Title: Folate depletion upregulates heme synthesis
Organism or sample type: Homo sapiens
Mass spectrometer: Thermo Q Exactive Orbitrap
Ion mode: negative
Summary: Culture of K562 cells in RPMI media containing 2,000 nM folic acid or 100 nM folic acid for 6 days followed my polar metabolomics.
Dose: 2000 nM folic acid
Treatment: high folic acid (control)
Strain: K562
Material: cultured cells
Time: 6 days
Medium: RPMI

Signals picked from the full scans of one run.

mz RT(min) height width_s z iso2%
100.040 10.55 2.1e5 17 - -
127.004 10.55 1.4e5 24 - -
334.078 10.55 1.1e5 10 - -
219.062 10.55 9.6e4 13 - -
265.056 10.55 9.4e4 10 - -
111.020 10.55 9.3e4 22 - -
378.068 10.55 9.0e4 13 - -
242.030 10.59 8.3e5 10 1 -
100.986 10.59 2.0e5 512 - -
436.050 10.59 1.1e5 10 - -
336.061 10.59 9.7e4 6 - -
280.977 10.62 9.7e4 21 - -
228.028 10.62 9.3e4 24 - -
445.026 10.62 9.2e4 9 - -
466.060 10.64 1.7e5 15 1 -
78.959 10.66 6.0e5 11 - -
480.982 10.66 5.6e5 19 1 -
304.007 10.66 3.6e5 12 - -
103.051 10.66 2.7e5 13 - -
437.034 10.66 2.4e5 18 1 -
384.042 10.66 2.1e5 12 - -
175.036 10.66 1.5e5 13 - -
502.950 10.66 1.4e5 14 1 16
166.054 10.66 1.3e5 545 - -
370.089 10.66 8.5e4 13 - -
113.036 10.66 8.1e4 13 - -
316.937 10.68 1.3e5 16 - -
134.046 10.70 7.2e5 15 - -
198.986 10.70 1.6e5 13 - -
325.989 10.70 1.4e5 10 - -
246.073 10.70 1.1e5 19 - -
113.007 10.70 1.1e5 13 - -
394.032 10.70 1.0e5 12 - -
406.024 10.70 9.8e4 11 - -
435.050 10.70 8.7e4 9 - -
296.963 10.72 9.5e4 10 - -
163.025 10.73 5.1e5 26 - -
133.009 10.73 2.7e5 9 - -
396.972 10.73 2.5e5 15 1 15
105.015 10.73 1.5e5 15 - -
347.042 10.75 4.0e5 11 - -
308.992 10.75 1.1e5 8 - -
78.959 10.77 7.8e5 6 - -
391.031 10.77 7.5e5 13 - -
274.025 10.77 5.4e5 6 - -
311.052 10.77 5.1e5 13 1 -
277.037 10.77 5.0e5 10 1 -
299.041 10.77 4.7e5 16 1 -
247.026 10.77 3.4e5 10 - -
193.035 10.77 3.2e5 15 - -
273.025 10.77 2.8e5 25 - -
355.016 10.77 2.3e5 17 1 -
379.032 10.77 1.9e5 9 1 -
352.982 10.77 1.8e5 11 - -
299.052 10.77 1.5e5 15 - -
350.054 10.77 1.5e5 19 - -
276.041 10.77 1.4e5 8 - -
522.054 10.77 1.4e5 11 - -
430.959 10.77 1.4e5 7 - -
236.988 10.77 1.4e5 10 - -
477.032 10.77 1.3e5 9 - -
378.049 10.77 1.2e5 11 - -
371.017 10.77 1.2e5 14 - -
367.051 10.77 1.1e5 15 - -
255.051 10.77 1.1e5 13 - -
305.032 10.77 1.1e5 5 - -
246.030 10.77 9.7e4 4 - -
290.020 10.77 9.4e4 5 - -
536.069 10.77 8.3e4 8 - -
386.969 10.77 8.2e4 6 - -
422.038 10.79 1.9e5 19 - -
337.082 10.79 1.7e5 9 - -
453.011 10.79 1.4e5 13 1 -
244.046 10.81 7.6e5 14 1 -
430.043 10.81 6.4e5 9 1 -
320.030 10.81 3.0e5 15 - -
313.020 10.81 2.6e5 13 1 -
507.042 10.81 2.2e5 12 1 -
133.019 10.81 2.2e5 15 - -
299.015 10.81 2.1e5 9 - -
293.051 10.81 2.1e5 11 - -
291.016 10.81 2.0e5 13 - -
386.054 10.81 1.9e5 8 1 -
445.020 10.81 1.9e5 10 - -
429.047 10.81 1.7e5 10 - -
327.027 10.81 1.5e5 13 - -
376.029 10.81 1.4e5 11 - -
216.928 10.81 1.4e5 11 - -
358.041 10.81 1.3e5 14 - -
72.993 10.81 1.2e5 26 - -
504.043 10.81 1.1e5 6 - -
370.041 10.81 1.0e5 15 - -
409.022 10.81 8.7e4 9 - -
408.078 10.81 8.7e4 11 - -
282.967 10.81 8.6e4 7 - -
476.049 10.81 8.3e4 12 - -
133.055 10.81 8.1e4 9 - -
321.063 10.82 6.8e5 8 1 -
282.026 10.82 2.5e5 13 - -
279.053 10.82 2.0e5 6 - -
509.095 10.82 1.0e5 7 - -
496.057 10.82 9.6e4 11 - -
306.046 10.84 5.7e5 14 - -
445.053 10.84 5.5e5 11 1 -
359.119 10.84 3.7e5 7 1 -
277.032 10.84 3.5e5 7 - -
176.936 10.84 3.0e5 15 - -
194.946 10.84 2.8e5 15 - -
192.051 10.84 2.5e5 11 - -
312.463 10.84 2.4e5 6 2 -
347.002 10.84 2.3e5 12 - -
236.041 10.84 2.3e5 10 - -
356.999 10.84 2.2e5 15 - -
278.051 10.84 2.1e5 10 - -
346.042 10.84 2.1e5 14 - -
107.023 10.84 2.1e5 22 - -
252.490 10.84 2.1e5 12 - -
293.068 10.84 2.0e5 8 - -
279.035 10.84 1.9e5 16 - -
641.913 10.84 1.9e5 13 - -
367.105 10.84 1.8e5 6 - -
397.062 10.84 1.7e5 10 - -
272.041 10.84 1.7e5 11 - -
305.051 10.84 1.5e5 11 - -
288.036 10.84 1.5e5 14 - -
174.947 10.84 1.4e5 19 - -
394.080 10.84 1.4e5 6 - -
177.040 10.84 1.4e5 13 - -
285.018 10.84 1.3e5 5 - -
283.029 10.84 1.2e5 11 - -
233.030 10.84 1.2e5 14 - -
387.010 10.84 1.2e5 6 - -
275.040 10.84 1.2e5 11 - -
335.062 10.84 1.1e5 13 - -
234.062 10.84 9.2e4 11 - -
416.023 10.84 9.1e4 6 - -
258.025 10.84 8.9e4 12 - -
360.944 10.84 8.9e4 11 - -
113.024 10.84 8.5e4 17 - -
524.106 10.84 8.5e4 5 - -
319.030 10.84 8.4e4 13 - -
213.052 10.84 8.3e4 9 - -
475.030 10.84 8.3e4 11 - -
337.501 10.84 8.1e4 9 - -
254.913 10.84 8.1e4 9 - -
320.452 10.86 1.3e5 7 - -
334.041 10.86 8.6e4 21 - -
708.024 10.88 5.7e5 11 1 -
291.036 10.88 5.4e5 15 1 -
125.024 10.88 4.3e5 13 - -
201.038 10.88 4.1e5 15 - -
353.507 10.88 4.0e5 9 2 -
535.036 10.88 3.2e5 9 - -
342.522 10.88 2.8e5 5 - -
87.009 10.88 2.6e5 15 - -
154.014 10.88 2.6e5 15 - -
467.045 10.88 2.6e5 9 - -
141.019 10.88 2.5e5 13 - -
361.496 10.88 2.4e5 9 - -
159.030 10.88 2.4e5 13 - -
229.035 10.88 2.4e5 25 - -
95.980 10.88 1.9e5 266 - -
226.035 10.88 1.8e5 11 - -
245.030 10.88 1.6e5 14 - -
338.072 10.88 1.6e5 7 - -
781.462 10.88 1.5e5 9 - -
584.938 10.88 1.4e5 5 - -
317.062 10.88 1.3e5 13 - -
360.057 10.88 1.3e5 12 - -
300.036 10.88 1.2e5 13 - -
270.025 10.88 1.1e5 5 - -
217.003 10.88 1.1e5 11 - -
241.059 10.88 1.0e5 5 - -
451.527 10.88 9.8e4 8 - -
285.025 10.88 9.3e4 17 - -
140.035 10.88 8.8e4 11 - -
287.052 10.88 8.2e4 17 - -
353.036 10.90 6.5e5 10 1 18
625.934 10.90 2.9e5 12 - -
157.014 10.91 7.9e5 13 1 -
264.473 10.91 5.6e5 14 2 -
146.009 10.91 5.1e5 11 - -
392.903 10.91 5.0e5 13 1 13
318.046 10.91 4.0e5 22 - -
394.068 10.91 3.5e5 7 - -
247.046 10.91 3.1e5 10 - -
535.947 10.91 2.4e5 10 2 -
158.925 10.91 2.4e5 15 - -
724.002 10.91 2.4e5 11 - -
230.030 10.91 2.4e5 10 - -
74.025 10.91 2.3e5 13 - -
115.076 10.91 2.2e5 618 - -
119.035 10.91 2.1e5 11 - -
497.054 10.91 1.7e5 10 - -
152.927 10.91 1.4e5 30 - -
348.026 10.91 1.3e5 18 - -
537.054 10.91 1.2e5 9 - -
239.020 10.91 9.7e4 26 - -
264.072 10.91 9.6e4 10 - -
154.999 10.91 9.0e4 17 - -
